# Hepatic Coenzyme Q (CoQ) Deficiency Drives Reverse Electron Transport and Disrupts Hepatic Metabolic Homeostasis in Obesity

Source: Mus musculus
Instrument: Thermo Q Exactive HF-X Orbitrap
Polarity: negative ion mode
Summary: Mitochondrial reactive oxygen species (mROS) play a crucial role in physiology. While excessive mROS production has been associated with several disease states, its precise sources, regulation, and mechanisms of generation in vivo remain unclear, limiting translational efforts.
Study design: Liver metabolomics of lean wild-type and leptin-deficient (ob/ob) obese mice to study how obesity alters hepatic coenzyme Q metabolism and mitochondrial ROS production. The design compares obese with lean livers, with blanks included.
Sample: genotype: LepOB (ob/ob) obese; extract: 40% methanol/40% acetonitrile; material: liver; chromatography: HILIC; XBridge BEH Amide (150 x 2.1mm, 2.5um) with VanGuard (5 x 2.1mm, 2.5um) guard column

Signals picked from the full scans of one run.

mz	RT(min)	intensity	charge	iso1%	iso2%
341.109	7.85	4.3e4	-	-	-
363.098	7.85	2.8e4	-	-	-
112.986	7.85	2.1e4	-	-	-
357.042	7.85	1.9e4	-	-	-
254.961	7.85	1.8e4	-	-	-
127.001	7.85	1.8e4	-	-	-
356.938	7.85	1.7e4	-	-	-
116.974	7.85	1.4e4	-	-	-
116.997	7.87	3.1e4	-	-	-
374.949	7.87	1.6e4	-	-	-
212.835	7.87	1.6e4	-	-	-
303.008	7.87	1.4e4	-	-	-
221.004	7.89	6.9e4	-	-	-
216.916	7.89	4.3e4	-	-	-
372.953	7.89	3.9e4	-	-	-
146.908	7.89	2.5e4	-	-	-
294.976	7.89	2.4e4	-	-	-
260.997	7.89	2.1e4	-	-	-
244.965	7.89	1.5e4	-	-	-
326.969	7.89	1.3e4	-	-	-
214.918	7.91	1.1e5	-	-	-
139.001	7.91	1.0e5	-	-	-
359.120	7.91	1.0e5	-	-	-
320.092	7.91	9.3e4	1	11	-
261.059	7.91	8.9e4	-	-	-
87.009	7.91	5.3e4	-	-	-
352.946	7.91	4.9e4	-	-	-
122.970	7.91	4.0e4	-	-	-
74.033	7.91	3.8e4	-	-	-
368.977	7.91	3.1e4	-	-	-
354.943	7.91	2.9e4	-	-	-
201.038	7.91	2.9e4	-	-	-
392.938	7.91	2.7e4	-	-	-
221.012	7.91	2.4e4	-	-	-
206.950	7.91	2.2e4	-	-	-
217.030	7.91	2.2e4	-	-	-
199.023	7.91	2.1e4	-	-	-
125.025	7.91	2.1e4	-	-	-
283.041	7.91	2.0e4	-	-	-
220.945	7.91	2.0e4	-	-	-
305.848	7.91	1.9e4	-	-	-
218.913	7.91	1.9e4	-	-	-
216.945	7.91	1.9e4	-	-	-
458.910	7.91	1.9e4	-	-	-
214.988	7.91	1.8e4	-	-	-
242.052	7.91	1.6e4	-	-	-
121.014	7.91	1.4e4	-	-	-
296.972	7.91	1.4e4	-	-	-
303.851	7.91	1.3e4	-	-	-
296.991	7.91	1.3e4	-	-	-
215.033	7.94	6.5e4	-	-	-
114.020	7.94	2.1e4	-	-	-
153.028	7.94	2.0e4	-	-	-
343.062	7.94	1.9e4	-	-	-
311.110	7.94	1.4e4	-	-	-
131.083	7.96	1.4e5	-	-	-
113.036	7.96	3.4e4	-	-	-
168.028	7.96	2.6e4	-	-	-
250.031	7.96	2.0e4	-	-	-
256.092	7.96	1.9e4	-	-	-
261.979	7.96	1.6e4	-	-	-
235.031	7.96	1.6e4	-	-	-
196.070	7.96	1.5e4	-	-	-
222.915	7.96	1.3e4	-	-	-
162.960	7.99	1.0e5	-	-	-
376.907	7.99	3.5e4	-	-	-
213.050	7.99	2.0e4	-	-	-
386.921	8.01	3.1e4	-	-	-
400.868	8.01	1.4e4	-	-	-
103.004	8.03	9.4e4	-	-	-
401.130	8.03	3.6e4	-	-	-
158.046	8.03	3.5e4	-	-	-
267.072	8.03	2.3e4	-	-	-
434.949	8.03	2.1e4	-	-	-
474.941	8.03	1.3e4	-	-	-
169.012	8.05	1.5e4	-	-	-
416.899	8.05	1.5e4	-	-	-
229.953	8.05	1.3e4	-	-	-
410.882	8.08	1.3e4	-	-	-
136.863	8.10	1.5e5	-	-	-
174.041	8.12	6.2e4	-	-	-
134.047	8.12	3.0e4	-	-	-
784.152	8.15	9.8e4	1	30	-
391.571	8.15	6.3e4	2	28	-
144.976	8.15	3.4e4	-	-	-
116.973	8.15	2.5e4	-	-	-
452.893	8.15	2.0e4	-	-	-
806.134	8.15	1.7e4	-	-	-
280.957	8.17	6.4e4	-	-	-
142.996	8.17	5.8e4	-	-	-
138.020	8.17	4.7e4	-	-	-
182.010	8.17	3.6e4	-	-	-
304.918	8.17	3.4e4	-	-	-
116.035	8.17	2.7e4	-	-	-
94.030	8.17	1.6e4	-	-	-
286.916	8.17	1.6e4	-	-	-
286.974	8.19	8.3e4	-	-	-
134.047	8.19	6.4e4	-	-	-
346.929	8.19	4.9e4	-	-	-
264.926	8.19	2.7e4	-	-	-
370.890	8.19	2.5e4	-	-	-
307.115	8.22	4.6e4	-	-	-
155.947	8.22	2.8e4	-	-	-
146.966	8.22	1.7e4	-	-	-
156.030	8.22	1.5e4	-	-	-
343.125	8.24	5.8e4	-	-	-
417.571	8.24	5.7e4	2	30	-
435.031	8.26	2.9e4	-	-	-
182.922	8.26	1.9e4	-	-	-
266.005	8.26	1.9e4	-	-	-
255.881	8.26	1.8e4	-	-	-
437.998	8.26	1.7e4	-	-	-
379.956	8.26	1.5e4	-	-	-
359.045	8.28	1.5e5	-	-	-
290.024	8.28	9.1e4	-	-	-
326.017	8.28	8.8e4	-	-	-
353.028	8.28	8.7e4	-	-	-
147.043	8.28	7.4e4	-	-	-
243.944	8.28	5.9e4	-	-	-
332.034	8.28	5.8e4	-	-	-
355.995	8.28	5.0e4	-	-	-
284.007	8.28	5.0e4	-	-	-
408.020	8.28	4.9e4	-	-	-
273.992	8.28	4.2e4	-	-	-
198.054	8.28	4.1e4	-	-	-
122.970	8.28	3.9e4	-	-	-
221.983	8.28	3.9e4	-	-	-
399.037	8.28	3.9e4	-	-	-
313.985	8.28	3.7e4	-	-	-
366.009	8.28	3.6e4	-	-	-
245.942	8.28	3.5e4	-	-	-
273.891	8.28	3.1e4	-	-	-
231.024	8.28	2.9e4	-	-	-
488.162	8.28	2.8e4	-	-	-
372.027	8.28	2.6e4	-	-	-
202.004	8.28	2.4e4	-	-	-
208.020	8.28	2.2e4	-	-	-
441.048	8.28	2.2e4	-	-	-
261.987	8.28	1.8e4	-	-	-
223.982	8.28	1.8e4	-	-	-
448.013	8.28	1.8e4	-	-	-
395.988	8.28	1.7e4	-	-	-
234.872	8.28	1.6e4	-	-	-
349.978	8.28	1.6e4	-	-	-
196.994	8.30	1.4e5	-	-	-
225.062	8.30	1.3e5	-	-	-
341.109	8.30	4.9e4	-	-	-
288.120	8.30	4.3e4	-	-	-
240.871	8.30	3.2e4	-	-	-
389.971	8.30	2.5e4	-	-	-
292.946	8.30	2.5e4	-	-	-
431.981	8.30	2.4e4	-	-	-
140.956	8.30	1.6e4	-	-	-
455.942	8.30	1.6e4	-	-	-
239.034	8.30	1.4e4	-	-	-
217.061	8.30	1.3e4	-	-	-
461.960	8.30	1.3e4	-	-	-
283.029	8.30	1.3e4	-	-	-
173.082	8.30	1.2e4	-	-	-
404.105	8.32	1.9e4	-	-	-
221.067	8.32	1.6e4	-	-	-
335.075	8.35	6.0e4	-	-	-
132.636	8.37	2.3e4	-	-	-
133.395	8.37	2.3e4	-	-	-
71.014	8.40	1.3e5	-	-	-
230.913	8.40	1.2e5	-	-	-
236.999	8.40	1.1e5	-	-	-
154.996	8.40	8.2e4	-	-	-
230.982	8.40	5.9e4	-	-	-
232.911	8.40	5.5e4	-	-	-
72.993	8.40	4.9e4	-	-	-
312.985	8.40	3.9e4	-	-	-
215.018	8.40	3.4e4	-	-	-
401.130	8.40	3.3e4	-	-	-
390.944	8.40	2.7e4	-	-	-
276.992	8.40	2.7e4	-	-	-
136.986	8.40	1.9e4	-	-	-
319.003	8.40	1.9e4	-	-	-
394.988	8.40	1.7e4	-	-	-
161.006	8.40	1.7e4	-	-	-
188.972	8.40	1.6e4	-	-	-
234.908	8.40	1.4e4	-	-	-
178.986	8.40	1.2e4	-	-	-
334.968	8.40	1.2e4	-	-	-
215.937	8.42	9.4e4	-	-	-
141.047	8.42	3.2e4	-	-	-
388.948	8.42	2.9e4	-	-	-
332.982	8.42	2.5e4	-	-	-
202.026	8.42	2.0e4	-	-	-
133.071	8.44	3.4e4	-	-	-
428.932	8.44	3.1e4	-	-	-
345.016	8.44	2.9e4	-	-	-
456.995	8.44	1.5e4	-	-	-
422.915	8.44	1.4e4	-	-	-
286.974	8.47	7.4e4	-	-	-
133.043	8.47	6.9e4	-	-	-
273.038	8.47	2.3e4	-	-	-
468.924	8.47	2.0e4	-	-	-
141.078	8.47	1.2e4	-	-	-
452.893	8.49	1.8e4	-	-	-
182.922	8.49	1.4e4	-	-	-
381.009	8.51	7.4e4	-	-	-
305.023	8.51	4.1e4	-	-	-
219.007	8.51	4.0e4	-	-	-
140.987	8.51	3.9e4	-	-	-
333.059	8.51	2.3e4	-	-	-
300.010	8.51	1.9e4	-	-	-
203.023	8.51	1.9e4	-	-	-
140.956	8.51	1.6e4	-	-	-
526.966	8.51	1.5e4	-	-	-
334.896	8.51	1.5e4	-	-	-
286.917	8.51	1.2e4	-	-	-
160.062	8.53	1.3e5	-	-	-
386.921	8.53	3.0e4	-	-	-
374.992	8.53	2.9e4	-	-	-
218.999	8.53	2.3e4	-	-	-
387.026	8.53	1.6e4	-	-	-
304.061	8.53	1.5e4	-	-	-
355.088	8.53	1.4e4	-	-	-
88.041	8.56	6.5e4	-	-	-
351.057	8.56	2.5e4	-	-	-
276.008	8.58	1.5e4	-	-	-
312.002	8.58	1.5e4	-	-	-
114.020	8.58	1.3e4	-	-	-
247.971	8.60	8.4e4	-	-	-
236.015	8.60	6.1e4	-	-	-
154.012	8.60	5.4e4	-	-	-
200.057	8.60	4.0e4	-	-	-
249.967	8.60	3.8e4	-	-	-
229.998	8.60	2.3e4	-	-	-
248.969	8.60	1.7e4	-	-	-
141.078	8.60	1.5e4	-	-	-
214.034	8.60	1.5e4	-	-	-
182.922	8.60	1.4e4	-	-	-
328.984	8.63	4.7e4	-	-	-
140.987	8.63	3.4e4	-	-	-
263.013	8.63	3.3e4	-	-	-
144.976	8.63	2.6e4	-	-	-
236.759	8.63	1.9e4	-	-	-
410.988	8.63	1.8e4	-	-	-
414.985	8.63	1.4e4	-	-	-
158.911	8.65	1.0e5	-	-	-
232.764	8.65	7.1e4	-	-	-
310.935	8.65	4.1e4	-	-	-
141.048	8.65	2.8e4	-	-	-
510.935	8.65	1.6e4	-	-	-
110.985	8.67	6.0e4	-	-	-
78.959	8.67	4.8e4	-	-	-
140.925	8.67	1.5e4	-	-	-
322.968	8.69	8.0e4	-	-	-
338.999	8.69	8.0e4	-	-	-
362.960	8.69	5.2e4	-	-	-
404.971	8.69	5.0e4	-	-	-
346.929	8.69	4.9e4	-	-	-
421.002	8.69	3.4e4	-	-	-
486.974	8.69	3.0e4	-	-	-
444.963	8.69	2.7e4	-	-	-
181.917	8.69	2.7e4	-	-	-
463.012	8.69	2.7e4	-	-	-
216.924	8.69	1.8e4	-	-	-
568.977	8.69	1.4e4	-	-	-
262.955	8.69	1.3e4	-	-	-
146.966	8.72	2.3e4	-	-	-
178.986	8.72	1.3e4	-	-	-
438.946	8.72	1.2e4	-	-	-
439.107	8.75	2.7e4	-	-	-
196.075	8.75	2.5e4	-	-	-
398.954	8.75	1.3e4	-	-	-
558.065	8.82	1.2e5	-	-	-
258.039	8.82	3.0e4	-	-	-
404.058	8.84	1.1e5	-	-	-
307.115	8.84	3.1e4	-	-	-
808.121	8.84	3.0e4	-	-	-
368.038	8.89	7.3e4	-	-	-
532.044	8.89	4.9e4	-	-	-
504.045	8.89	3.3e4	-	-	-
450.041	8.89	3.2e4	-	-	-
526.027	8.89	2.1e4	-	-	-
235.954	8.89	1.9e4	-	-	-
203.068	8.89	1.5e4	-	-	-
313.931	8.89	1.4e4	-	-	-
134.047	8.91	7.5e4	-	-	-
510.062	8.91	6.0e4	-	-	-
347.053	8.91	3.3e4	-	-	-
608.030	8.91	2.7e4	-	-	-
444.024	8.91	1.8e4	-	-	-
140.987	8.94	2.8e4	-	-	-
517.056	8.96	3.5e4	-	-	-
154.062	8.96	2.4e4	-	-	-
343.020	8.98	1.3e5	-	-	-
326.961	8.98	8.9e4	-	-	-
365.002	8.98	7.8e4	-	-	-
328.996	8.98	7.0e4	-	-	-
274.992	8.98	6.7e4	-	-	-
350.978	8.98	5.6e4	-	-	-
270.932	8.98	3.8e4	-	-	-
432.981	8.98	3.6e4	-	-	-
254.949	8.98	3.3e4	-	-	-
386.984	8.98	2.8e4	-	-	-
514.984	8.98	1.3e4	-	-	-
90.971	9.00	1.3e5	-	-	-
272.883	9.00	1.2e5	-	-	-
192.989	9.00	1.2e5	-	-	-
118.942	9.00	1.0e5	-	-	-
268.974	9.00	1.0e5	-	-	-
290.956	9.00	9.2e4	-	-	-
98.956	9.00	9.1e4	-	-	-
335.013	9.00	8.0e4	-	-	-
200.945	9.00	7.8e4	-	-	-
134.866	9.00	6.9e4	-	-	-
356.995	9.00	6.5e4	-	-	-
212.963	9.00	5.8e4	-	-	-
312.938	9.00	5.0e4	-	-	-
194.928	9.00	4.0e4	-	-	-
216.910	9.00	3.5e4	-	-	-
276.931	9.00	3.4e4	-	-	-
484.952	9.00	3.2e4	-	-	-
178.963	9.00	2.8e4	-	-	-
282.948	9.00	2.7e4	-	-	-
388.924	9.00	2.5e4	-	-	-
334.920	9.00	2.5e4	-	-	-
196.905	9.00	2.0e4	-	-	-
408.966	9.00	1.7e4	-	-	-
240.938	9.00	1.6e4	-	-	-
152.996	9.00	1.2e4	-	-	-
165.020	9.03	1.3e5	1	8	-
168.991	9.03	4.7e4	-	-	-
187.098	9.03	2.4e4	-	-	-
438.998	9.03	2.1e4	-	-	-
159.066	9.03	2.0e4	-	-	-
173.082	9.03	1.9e4	-	-	-
296.974	9.03	1.8e4	-	-	-
378.977	9.03	1.4e4	-	-	-
135.030	9.05	4.4e4	-	-	-
321.088	9.05	2.3e4	-	-	-
189.077	9.05	1.2e4	-	-	-
744.106	9.07	1.3e5	1	28	-
684.085	9.07	9.9e4	1	25	-
145.051	9.07	7.7e4	-	-	-
406.934	9.07	7.1e4	-	-	-
425.569	9.07	4.8e4	-	-	-
724.078	9.07	4.3e4	-	-	-
834.118	9.07	3.4e4	-	-	-
175.953	9.07	3.4e4	-	-	-
758.091	9.07	2.2e4	-	-	-
173.046	9.07	1.4e4	-	-	-
187.061	9.07	1.4e4	-	-	-
203.056	9.07	1.3e4	-	-	-
158.993	9.09	1.4e5	-	-	-
258.918	9.09	1.3e5	-	-	-
99.972	9.09	1.0e5	-	-	-
260.914	9.09	9.3e4	-	-	-
562.036	9.09	7.7e4	-	-	-
200.893	9.09	5.3e4	-	-	-
408.930	9.09	5.1e4	-	-	-
182.938	9.09	4.8e4	-	-	-
198.897	9.09	4.0e4	-	-	-
760.071	9.09	3.2e4	-	-	-
160.934	9.09	3.1e4	-	-	-
277.874	9.09	2.9e4	-	-	-
388.948	9.09	2.7e4	-	-	-
382.843	9.09	2.7e4	-	-	-
390.919	9.09	2.6e4	-	-	-
299.878	9.09	2.4e4	-	-	-
175.061	9.09	2.3e4	-	-	-
299.933	9.09	2.1e4	-	-	-
390.944	9.09	2.0e4	-	-	-
282.919	9.09	1.8e4	-	-	-
300.930	9.09	1.5e4	-	-	-
276.875	9.12	1.4e5	-	-	-
298.933	9.12	1.3e5	-	-	-
298.879	9.12	1.3e5	-	-	-
177.949	9.12	1.2e5	-	-	-
374.860	9.12	1.2e5	1	29	-
319.884	9.12	1.0e5	-	-	-
242.904	9.12	9.7e4	-	-	-
296.883	9.12	8.6e4	-	-	-
380.848	9.12	7.7e4	-	-	-
78.966	9.12	7.3e4	-	-	-
317.922	9.12	6.8e4	-	-	-
256.922	9.12	6.1e4	-	-	-
317.889	9.12	5.6e4	-	-	-
297.937	9.12	5.5e4	-	-	-
300.874	9.12	5.2e4	-	-	-
262.948	9.12	5.2e4	-	-	-
254.927	9.12	4.2e4	-	-	-
295.941	9.12	4.1e4	-	-	-
290.903	9.12	4.0e4	-	-	-
299.912	9.12	3.4e4	-	-	-
436.823	9.12	3.3e4	-	-	-
262.909	9.12	3.2e4	-	-	-
292.900	9.12	2.9e4	-	-	-
319.918	9.12	2.8e4	-	-	-
438.818	9.12	2.7e4	-	-	-
202.982	9.12	2.7e4	-	-	-
340.926	9.12	2.7e4	-	-	-
284.914	9.12	2.5e4	-	-	-
400.892	9.12	2.5e4	-	-	-
202.946	9.12	2.4e4	-	-	-
434.827	9.12	2.4e4	-	-	-
